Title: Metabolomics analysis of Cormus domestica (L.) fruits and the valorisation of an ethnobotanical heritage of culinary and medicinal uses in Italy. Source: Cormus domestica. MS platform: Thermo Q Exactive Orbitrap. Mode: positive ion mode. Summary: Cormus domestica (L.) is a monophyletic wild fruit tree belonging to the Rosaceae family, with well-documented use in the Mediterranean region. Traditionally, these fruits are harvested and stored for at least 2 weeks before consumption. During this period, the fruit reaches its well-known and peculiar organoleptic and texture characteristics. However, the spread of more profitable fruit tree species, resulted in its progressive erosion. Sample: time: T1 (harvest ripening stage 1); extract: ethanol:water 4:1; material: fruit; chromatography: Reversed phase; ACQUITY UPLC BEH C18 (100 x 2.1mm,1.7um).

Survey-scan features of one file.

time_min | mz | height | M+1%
3.92 | 250.1800 | 4.2e6 | 17
3.92 | 163.0388 | 9.9e6 | -
3.93 | 227.1276 | 3.6e6 | 14
3.93 | 207.0625 | 1.2e6 | -
3.93 | 290.1960 | 1.9e6 | -
3.93 | 253.1044 | 1.7e6 | 13
3.94 | 262.1647 | 1.7e6 | 13
3.95 | 295.1151 | 1.6e6 | 17
3.95 | 290.1596 | 1.2e6 | -
3.96 | 439.0545 | 1.4e6 | 18
3.96 | 281.1471 | 1.2e6 | -
3.96 | 174.1123 | 1.1e6 | -
3.96 | 239.1250 | 9.6e5 | -
3.96 | 196.0942 | 4.7e6 | 8
3.96 | 135.0438 | 2.8e6 | 8
3.96 | 353.0864 | 2.6e6 | 17
3.96 | 181.0494 | 2.3e6 | 12
3.96 | 241.1043 | 1.3e6 | -
3.96 | 731.1791 | 1.2e6 | 39
3.96 | 156.1018 | 1.2e6 | -
3.96 | 333.1154 | 1.1e6 | -
3.97 | 367.1360 | 2.8e6 | 20
3.98 | 387.1621 | 2.2e6 | 20
3.98 | 375.0683 | 1.1e6 | 24
3.98 | 239.0887 | 3.7e6 | 12
3.98 | 357.1517 | 1.4e6 | 18
3.98 | 365.0632 | 1.0e6 | -
3.99 | 344.1338 | 8.8e6 | 16
3.99 | 147.0439 | 2.7e6 | 12
3.99 | 179.0702 | 2.2e6 | 13
4.00 | 165.0545 | 3.1e6 | 9
4.00 | 347.1334 | 2.5e6 | 16
4.00 | 369.1153 | 2.3e6 | 13
4.01 | 305.1569 | 4.6e6 | 13
4.01 | 319.1362 | 1.7e6 | 14
4.01 | 124.0756 | 1.5e6 | -
4.01 | 300.2015 | 1.1e6 | -
4.01 | 283.1750 | 1.1e6 | -
4.01 | 475.1919 | 6.5e6 | 22
4.01 | 313.1619 | 2.0e6 | 15
4.01 | 248.5597 | 1.0e6 | -
4.02 | 290.1960 | 1.6e6 | -
4.02 | 281.0994 | 1.0e6 | -
4.02 | 433.1677 | 9.9e5 | 21
4.02 | 199.0575 | 2.6e6 | 8
4.02 | 245.1382 | 1.5e6 | 15
4.03 | 455.1520 | 4.8e6 | 20
4.03 | 450.1966 | 1.9e6 | 22
4.03 | 143.0337 | 1.8e6 | -
4.05 | 195.0988 | 1.7e6 | -
4.05 | 395.1310 | 2.0e6 | 17
4.05 | 193.0859 | 1.3e6 | -
4.07 | 279.0837 | 1.5e6 | -
4.07 | 317.1206 | 1.1e6 | -
4.07 | 307.0923 | 6.2e6 | 15
4.07 | 231.1126 | 4.6e6 | 14
4.07 | 329.0742 | 3.3e6 | 14
4.07 | 409.1102 | 3.3e6 | 18
4.07 | 225.0757 | 3.2e6 | 12
4.07 | 223.0938 | 2.1e6 | 12
4.07 | 207.0652 | 2.1e6 | 12
4.07 | 547.1443 | 1.1e6 | 33
4.08 | 127.0752 | 1.2e6 | -
4.09 | 281.1358 | 2.7e6 | 15
4.10 | 237.1094 | 1.5e6 | 13
4.11 | 171.0985 | 1.2e6 | -
4.11 | 519.2045 | 9.9e5 | 24
4.11 | 313.1620 | 3.4e6 | 15
4.13 | 329.1569 | 1.2e6 | 15
4.13 | 116.9858 | 1.0e7 | -
4.13 | 391.1572 | 2.0e6 | 19
4.13 | 381.1153 | 1.1e6 | 18
4.14 | 867.2126 | 1.5e6 | 51
4.14 | 170.0891 | 1.6e6 | -
4.15 | 317.1206 | 9.0e6 | 13
4.15 | 265.1045 | 3.1e6 | 13
4.15 | 341.1570 | 1.1e6 | 19
4.16 | 312.1651 | 1.8e6 | -
4.17 | 307.0789 | 1.5e6 | -
4.17 | 321.0967 | 1.1e6 | -
4.18 | 109.0647 | 8.9e6 | 9
4.18 | 123.0803 | 3.0e6 | 8
4.18 | 186.1124 | 2.1e6 | -
4.18 | 214.1435 | 1.1e6 | -
4.18 | 262.2012 | 1.3e6 | 16
4.19 | 307.0924 | 5.1e6 | 16
4.19 | 329.0743 | 2.3e6 | 16
4.19 | 262.1648 | 1.6e6 | -
4.19 | 295.1151 | 1.6e6 | 16
4.19 | 395.0947 | 4.1e6 | 17
4.19 | 390.1393 | 1.6e6 | 17
4.19 | 290.1961 | 1.4e6 | -
4.20 | 188.1280 | 4.4e6 | 9
4.20 | 125.0960 | 3.8e6 | 8
4.20 | 109.1011 | 2.1e6 | 10
4.20 | 385.2807 | 1.2e6 | 22
4.21 | 153.0909 | 8.8e6 | 10
4.21 | 171.1016 | 7.1e6 | 8
4.21 | 185.1145 | 5.1e6 | 9
4.21 | 271.1151 | 2.4e6 | 12
4.21 | 216.1593 | 2.1e6 | 13
4.21 | 339.2753 | 1.3e6 | 19
4.21 | 309.1307 | 1.2e6 | -
4.21 | 281.0995 | 9.7e5 | -
4.21 | 163.0388 | 4.8e6 | 10
4.21 | 225.1094 | 2.2e6 | 12
4.22 | 183.0625 | 1.3e6 | -
4.22 | 195.0653 | 1.3e6 | -
4.22 | 291.0474 | 9.6e5 | -
4.23 | 213.1092 | 9.5e5 | -
4.23 | 293.0994 | 3.0e6 | 15
4.23 | 218.1749 | 1.1e6 | -
4.23 | 288.1441 | 1.0e6 | -
4.24 | 144.9821 | 1.5e6 | -
4.25 | 116.9858 | 1.0e7 | -
4.25 | 265.1545 | 1.6e6 | 16
4.25 | 297.1308 | 1.3e6 | 17
4.25 | 313.0681 | 4.3e6 | 18
4.25 | 139.0388 | 2.9e6 | 8
4.26 | 187.1327 | 2.4e6 | 12
4.26 | 207.0625 | 1.1e6 | -
4.27 | 318.0947 | 7.3e6 | 14
4.27 | 171.0988 | 4.3e6 | 8
4.27 | 283.1152 | 5.9e6 | 14
4.27 | 317.1206 | 5.1e6 | 13
4.27 | 313.1393 | 3.5e6 | 16
4.27 | 389.1416 | 1.0e6 | -
4.28 | 143.0337 | 1.7e6 | -
4.28 | 278.1598 | 1.6e6 | -
4.28 | 312.1651 | 9.5e5 | -
4.28 | 133.0646 | 1.0e6 | -
4.29 | 365.1206 | 7.8e6 | 16
4.29 | 123.0439 | 3.5e6 | 9
4.29 | 163.0752 | 1.3e6 | -
4.29 | 360.1651 | 1.8e6 | 17
4.29 | 165.0910 | 9.8e5 | -
4.30 | 295.1152 | 5.8e6 | 13
4.30 | 290.1597 | 2.2e6 | 15
4.31 | 253.1408 | 1.9e6 | 12
4.31 | 239.1251 | 1.6e6 | -
4.32 | 473.1052 | 6.1e6 | 25
4.32 | 271.0600 | 4.0e6 | 17
4.32 | 451.1232 | 1.8e6 | 25
4.32 | 243.0650 | 1.2e6 | 14
4.32 | 153.0909 | 6.4e6 | 10
4.32 | 171.1016 | 4.7e6 | 10
4.32 | 125.0960 | 3.8e6 | 9
4.32 | 188.1280 | 2.4e6 | 10
4.32 | 235.0939 | 1.9e6 | -
4.32 | 216.1593 | 1.5e6 | 12
4.32 | 155.0702 | 1.3e6 | -
4.32 | 185.1173 | 1.0e6 | -
4.33 | 225.1095 | 4.5e6 | 10
4.33 | 127.0752 | 1.7e6 | -
4.33 | 220.1541 | 1.1e6 | -
4.35 | 283.1151 | 5.8e6 | 13
4.35 | 265.1045 | 3.5e6 | 13
4.35 | 309.1307 | 1.9e6 | 15
4.35 | 377.1415 | 1.3e6 | 16
4.35 | 277.1522 | 1.3e6 | -
4.35 | 278.1601 | 1.1e6 | -
4.36 | 271.1151 | 6.1e6 | 12
4.36 | 115.0389 | 1.8e6 | -
4.36 | 171.0987 | 2.4e6 | 7
4.36 | 185.0808 | 1.2e6 | -
4.37 | 389.1779 | 5.9e6 | 18
4.37 | 349.1831 | 4.5e6 | 17
4.37 | 227.1249 | 2.2e6 | -
4.37 | 187.1327 | 2.0e6 | 12
4.37 | 245.1858 | 1.9e6 | 14
4.37 | 344.2277 | 1.2e6 | -
4.37 | 331.1022 | 8.6e6 | 16
4.37 | 281.1358 | 3.5e6 | 17
4.37 | 290.1597 | 3.1e6 | 15
4.37 | 353.0841 | 2.9e6 | 16
4.37 | 347.1311 | 1.7e6 | 15
4.37 | 363.1622 | 1.5e6 | 16
4.37 | 273.1331 | 1.3e6 | -
4.37 | 318.1910 | 1.3e6 | 15
4.39 | 436.2174 | 2.8e6 | 23
4.39 | 257.1382 | 9.7e6 | 15
4.39 | 137.0596 | 2.2e6 | -
4.39 | 165.0909 | 2.1e6 | 10
4.39 | 361.1467 | 1.4e6 | -
4.40 | 239.0888 | 4.4e6 | 11
4.40 | 253.1044 | 4.3e6 | 14
4.40 | 183.1015 | 3.3e6 | 12
4.40 | 163.0388 | 2.5e6 | 11
4.40 | 234.1334 | 1.4e6 | -
4.40 | 377.0841 | 1.2e6 | -
4.40 | 389.1418 | 1.3e6 | -
4.41 | 262.1648 | 1.8e6 | 12
4.41 | 245.1381 | 1.5e6 | -
4.41 | 169.0858 | 5.2e6 | 11
4.41 | 127.1116 | 1.6e6 | -
4.41 | 290.1961 | 1.5e6 | -
4.42 | 185.1144 | 6.4e6 | 9
4.42 | 195.0988 | 1.5e6 | -
4.42 | 145.1222 | 1.4e6 | -
4.42 | 129.0908 | 1.3e6 | -
4.42 | 470.3698 | 1.0e6 | 24
4.42 | 183.0624 | 1.1e6 | -
4.43 | 389.1780 | 5.4e6 | 18
4.43 | 199.0937 | 2.2e6 | 8
4.43 | 143.0337 | 1.7e6 | -
4.43 | 354.1180 | 1.0e6 | -
4.43 | 337.0916 | 2.8e6 | 18
4.43 | 359.0735 | 1.3e6 | 21
4.44 | 269.1358 | 8.0e6 | 12
4.44 | 209.1146 | 6.3e6 | 11
4.44 | 231.1126 | 1.1e6 | -
4.45 | 165.0884 | 1.9e6 | -
4.45 | 127.0752 | 1.1e6 | -
4.45 | 143.1065 | 1.0e6 | -
4.46 | 147.0439 | 3.0e6 | 10
4.46 | 245.1858 | 2.9e6 | 15
4.46 | 339.1073 | 1.6e6 | 17
4.46 | 239.1251 | 1.5e6 | -
4.46 | 293.1470 | 1.2e6 | -
4.46 | 361.0892 | 9.8e5 | -
4.46 | 420.1862 | 7.8e6 | 19
4.47 | 297.1308 | 1.9e6 | 15
4.47 | 115.0389 | 1.9e6 | -
4.47 | 373.1830 | 1.5e6 | 14
4.48 | 205.0834 | 4.3e6 | 11
4.48 | 165.0910 | 1.9e6 | -
4.49 | 351.1049 | 7.3e6 | 16
4.49 | 225.1093 | 1.5e6 | -
4.50 | 211.0938 | 6.3e6 | 10
4.50 | 346.1495 | 2.4e6 | 18
4.50 | 403.1572 | 2.1e6 | 19
4.50 | 281.0994 | 2.4e6 | 13
4.50 | 155.1065 | 1.8e6 | -
4.50 | 341.1569 | 1.5e6 | 14
4.50 | 213.1093 | 1.2e6 | -
4.51 | 435.1833 | 1.3e6 | 21
4.53 | 143.0337 | 1.6e6 | -
4.53 | 389.1779 | 2.6e6 | 16
4.53 | 183.0626 | 2.0e6 | -
4.53 | 123.0439 | 1.5e6 | -
4.53 | 367.1361 | 1.3e6 | -
4.54 | 264.1957 | 4.1e6 | 16
4.54 | 291.1201 | 1.5e6 | 16
4.55 | 193.0495 | 3.1e6 | 13
4.55 | 337.0916 | 2.8e6 | 17
4.55 | 163.0388 | 2.0e6 | 10
4.55 | 233.0419 | 1.8e6 | -
4.55 | 359.0735 | 1.4e6 | 19
4.55 | 228.0864 | 1.4e6 | -
4.56 | 185.1147 | 1.6e6 | -
4.56 | 294.1910 | 1.5e6 | 14
4.56 | 197.1173 | 9.6e5 | -
4.56 | 521.2202 | 3.8e6 | 22
4.56 | 255.1201 | 2.8e6 | 11
4.56 | 287.0890 | 1.0e6 | -
4.56 | 197.0780 | 9.5e5 | -
4.57 | 217.1221 | 1.0e6 | -
4.57 | 261.1120 | 5.9e6 | 14
4.57 | 211.1302 | 3.8e6 | 10
4.57 | 319.1151 | 2.8e6 | 16
4.57 | 278.1597 | 2.8e6 | 11
4.57 | 153.1272 | 2.5e6 | 11
4.57 | 362.2411 | 2.2e6 | 20
4.57 | 115.0753 | 2.2e6 | 8
4.57 | 340.2593 | 1.1e6 | 21
4.58 | 306.1910 | 2.2e6 | 16
4.58 | 127.0752 | 1.0e6 | -
4.59 | 187.1327 | 2.3e6 | 11
4.60 | 127.0751 | 1.3e6 | -
4.61 | 207.0990 | 4.6e6 | 12
4.61 | 185.1173 | 1.5e6 | 12
4.61 | 285.1307 | 1.6e6 | -
4.61 | 227.0887 | 1.5e6 | -
4.61 | 143.0337 | 1.5e6 | -
4.62 | 279.1212 | 2.3e6 | -
4.62 | 297.1308 | 2.1e6 | 15
4.62 | 277.1045 | 1.6e6 | 15
4.63 | 269.1358 | 8.7e6 | 14
4.63 | 146.1538 | 6.9e6 | 9
4.63 | 295.1151 | 5.4e6 | 13
4.63 | 215.1251 | 4.3e6 | 10
4.63 | 128.1432 | 1.1e6 | -
4.63 | 341.1568 | 1.0e6 | -
4.63 | 143.0337 | 1.6e6 | -
4.63 | 290.1597 | 1.4e6 | -
4.64 | 407.2626 | 1.1e6 | 21
4.64 | 375.1259 | 7.6e6 | 16
4.64 | 159.1014 | 6.2e6 | 8
4.64 | 177.1119 | 4.2e6 | 9
4.64 | 370.1705 | 3.1e6 | 9
4.64 | 335.1335 | 1.9e6 | 16
4.65 | 409.1830 | 9.6e6 | 23
4.65 | 169.1221 | 2.6e6 | 13
4.65 | 135.1166 | 1.2e6 | -
4.65 | 163.1115 | 1.0e6 | -
4.65 | 329.1569 | 7.1e6 | 14
4.66 | 183.0652 | 3.8e6 | 11
4.66 | 225.1482 | 1.5e6 | -
4.66 | 149.0959 | 1.5e6 | -
4.66 | 387.2010 | 4.5e6 | 21
4.66 | 469.1677 | 3.7e6 | 22
4.66 | 541.2252 | 2.2e6 | 28
4.66 | 464.2123 | 1.9e6 | 23
4.66 | 169.0496 | 1.1e6 | -
4.67 | 255.1200 | 3.9e6 | 11
4.67 | 173.9847 | 2.8e6 | -
4.67 | 135.9817 | 2.4e6 | -
4.67 | 287.0890 | 1.6e6 | -
4.68 | 393.2092 | 5.0e6 | 17
4.68 | 294.1910 | 3.1e6 | 15
4.68 | 278.1597 | 2.5e6 | -
4.68 | 388.2538 | 1.8e6 | 17
4.68 | 121.1010 | 1.3e6 | -
4.68 | 371.2273 | 9.6e5 | -
4.68 | 306.1909 | 2.4e6 | 16
4.68 | 407.1884 | 1.7e6 | 20
4.68 | 421.1677 | 1.3e6 | 19
4.68 | 293.1357 | 1.1e6 | -
4.68 | 181.1221 | 1.0e6 | -
4.70 | 193.0496 | 5.0e6 | 11
4.70 | 377.0840 | 3.6e6 | 18
4.70 | 355.1021 | 1.6e6 | 15
4.70 | 209.1534 | 1.4e6 | -
4.70 | 410.2623 | 1.4e6 | 23
4.70 | 356.2541 | 1.3e6 | 19
4.70 | 245.1859 | 7.3e6 | 11
4.70 | 251.0888 | 5.8e6 | 11
4.70 | 378.2361 | 1.7e6 | 23
4.70 | 453.1177 | 1.1e6 | 25
4.70 | 274.1647 | 1.0e6 | -
4.71 | 211.1302 | 3.7e6 | 11
4.71 | 153.1272 | 2.2e6 | 11
4.71 | 127.0751 | 1.1e6 | -
4.71 | 272.1855 | 1.0e6 | -
4.72 | 249.1096 | 6.0e6 | 13
4.72 | 244.1542 | 1.2e6 | -
4.73 | 277.1046 | 4.0e6 | 15
4.73 | 325.1394 | 1.2e6 | -
4.73 | 272.1491 | 1.0e6 | -
4.73 | 471.1835 | 7.5e6 | 23
4.73 | 287.1488 | 2.5e6 | 15
4.73 | 509.1740 | 9.7e5 | -
4.74 | 221.1145 | 1.8e6 | 12
4.75 | 213.1092 | 2.7e6 | 10
4.75 | 263.0889 | 1.2e6 | -
4.76 | 411.1987 | 1.7e6 | 21
4.76 | 389.2168 | 1.3e6 | 22
4.76 | 127.0752 | 1.4e6 | -
4.77 | 353.1569 | 2.6e6 | 19
4.77 | 227.0887 | 1.7e6 | -
4.78 | 469.1314 | 2.7e6 | 21
4.78 | 237.1095 | 1.8e6 | 14
4.78 | 229.1044 | 1.4e6 | -
4.78 | 373.1831 | 1.2e6 | 16
4.78 | 134.9963 | 4.6e6 | -
4.78 | 221.0782 | 1.0e6 | -
4.79 | 235.0938 | 2.1e6 | 11
4.80 | 259.0707 | 1.5e6 | -
4.80 | 265.1045 | 3.3e6 | 12
4.80 | 181.0830 | 2.2e6 | 9
4.82 | 209.0782 | 8.8e6 | 10
4.82 | 191.0677 | 5.1e6 | 10
4.82 | 306.1909 | 2.2e6 | 15
4.83 | 269.1358 | 4.5e6 | 11
4.83 | 278.1597 | 2.6e6 | 9
4.83 | 109.0647 | 2.6e6 | 8
4.83 | 204.1229 | 9.8e5 | -
4.83 | 475.1783 | 1.7e6 | 25
4.83 | 173.0571 | 1.6e6 | -
4.84 | 277.1045 | 3.0e6 | 15
4.84 | 340.1600 | 2.6e6 | 10
4.85 | 345.1154 | 4.4e6 | 13
4.85 | 231.0499 | 1.5e6 | -
4.85 | 293.1357 | 1.4e6 | 17
4.85 | 252.0864 | 1.4e6 | -
4.86 | 143.0337 | 1.5e6 | -
4.86 | 227.0886 | 1.5e6 | -
4.87 | 207.0990 | 7.4e6 | 11
4.87 | 230.1749 | 1.5e6 | -
4.87 | 221.0782 | 7.7e6 | 10
4.87 | 111.0803 | 3.0e6 | 9
4.87 | 167.1065 | 2.9e6 | 11
4.87 | 279.1202 | 2.8e6 | 13
4.87 | 125.0960 | 2.1e6 | 9
4.87 | 244.1542 | 2.0e6 | 14
4.87 | 409.1102 | 1.6e6 | 20
4.87 | 193.0860 | 1.4e6 | -
4.87 | 404.1548 | 1.0e6 | -
4.88 | 139.0752 | 4.7e6 | 8
4.88 | 211.1330 | 4.1e6 | 14
4.88 | 274.2011 | 2.8e6 | 14
4.88 | 297.1307 | 1.8e6 | 14
4.89 | 285.1307 | 3.1e6 | 14
4.89 | 246.1698 | 2.2e6 | 12
4.89 | 163.0387 | 1.4e6 | -
4.89 | 383.1333 | 1.3e6 | 21
4.89 | 229.0857 | 1.3e6 | -
4.89 | 405.1153 | 1.2e6 | 17
4.89 | 229.1433 | 1.0e6 | -
4.89 | 167.0704 | 9.6e5 | -
